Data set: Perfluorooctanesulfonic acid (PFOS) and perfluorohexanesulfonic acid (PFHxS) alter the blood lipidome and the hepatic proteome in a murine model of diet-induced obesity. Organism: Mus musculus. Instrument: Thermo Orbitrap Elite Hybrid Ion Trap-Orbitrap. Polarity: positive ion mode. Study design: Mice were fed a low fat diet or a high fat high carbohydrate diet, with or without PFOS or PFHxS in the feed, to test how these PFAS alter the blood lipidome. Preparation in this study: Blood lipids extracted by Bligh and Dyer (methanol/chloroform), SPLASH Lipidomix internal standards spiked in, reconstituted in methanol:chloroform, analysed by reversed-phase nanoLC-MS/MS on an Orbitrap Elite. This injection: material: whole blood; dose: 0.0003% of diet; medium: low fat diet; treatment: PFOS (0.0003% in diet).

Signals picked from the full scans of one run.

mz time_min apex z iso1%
916.171 1.07 3.3e5 1 67
653.335 1.07 3.2e5 - -
858.184 1.07 2.8e5 1 79
577.106 1.07 2.5e5 - -
727.161 1.07 2.5e5 - -
754.616 1.07 2.3e5 - -
694.135 1.07 1.9e5 - -
688.179 1.07 1.5e5 - -
621.113 1.07 1.4e5 - -
603.157 1.07 1.4e5 - -
402.964 1.07 1.4e5 - -
394.289 1.07 1.3e5 - -
619.114 1.07 1.2e5 - -
713.106 1.12 2.2e5 - -
477.000 1.12 1.4e5 - -
547.058 1.12 1.3e5 - -
565.053 1.12 1.2e5 - -
637.108 1.19 5.1e5 1 50
411.094 1.24 1.0e8 1 37
1260.325 1.24 1.2e6 - -
389.112 1.24 1.1e6 1 23
415.087 1.24 9.8e5 - -
1264.322 1.24 3.5e5 - -
395.120 1.24 3.4e5 - -
618.118 1.24 1.7e5 - -
623.041 1.24 1.4e5 - -
745.190 1.24 1.2e5 - -
427.106 1.30 1.5e6 - -
579.122 1.30 5.0e5 - -
561.111 1.37 8.1e6 1 37
733.557 1.37 2.4e5 - -
1333.343 1.37 1.9e5 1 119
755.153 1.37 1.6e5 - -
787.125 1.37 1.5e5 - -
607.621 1.37 1.5e5 - -
1337.341 1.37 1.3e5 - -
1261.324 1.42 1.2e6 1 72
703.574 1.42 4.7e5 1 46
947.218 1.42 4.1e5 1 85
653.124 1.42 3.8e5 - -
